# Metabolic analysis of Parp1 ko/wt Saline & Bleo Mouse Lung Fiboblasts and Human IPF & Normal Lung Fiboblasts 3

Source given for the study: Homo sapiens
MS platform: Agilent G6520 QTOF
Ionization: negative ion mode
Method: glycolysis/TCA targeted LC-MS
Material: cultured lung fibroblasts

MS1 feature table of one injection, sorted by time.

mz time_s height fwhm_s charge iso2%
247.036 754 2.5e3 51 1 -
261.058 754 1.2e3 66 - -
402.893 754 7.4e2 5 - -
340.987 756 1.1e3 45 - -
176.045 756 8.0e2 58 - -
306.024 757 1.5e3 41 - -
484.898 757 7.0e2 22 - -
306.937 758 9.9e2 26 - -
193.052 758 9.4e2 23 - -
352.944 758 9.1e2 44 - -
307.074 758 7.9e2 14 - -
378.928 758 7.2e2 12 - -
325.015 758 7.1e2 27 - -
262.931 759 1.1e3 47 - -
257.045 759 9.2e2 28 - -
225.086 760 2.2e3 18 - -
208.933 760 1.1e3 30 - -
434.946 760 7.8e2 21 - -
410.899 760 7.5e2 14 - -
203.103 761 2.1e3 17 - -
352.858 761 8.4e2 25 - -
258.848 761 8.2e2 14 - -
468.103 762 1.3e3 37 - -
176.044 762 9.0e2 25 - -
856.976 762 7.6e2 36 - -
180.929 762 7.4e2 22 - -
328.898 762 7.1e2 40 - -
419.062 763 2.1e3 41 - -
232.924 763 1.6e3 34 - -
281.247 763 1.3e3 40 - -
173.007 764 1.3e3 12 - -
426.932 764 9.9e2 27 - -
183.007 766 8.1e2 14 - -
253.213 766 7.6e2 7 - -
198.970 767 1.5e3 30 - -
262.930 767 9.8e2 31 - -
173.105 768 1.3e3 5 - -
171.011 768 9.8e2 14 - -
129.092 768 7.2e2 39 - -
286.907 769 7.9e2 15 - -
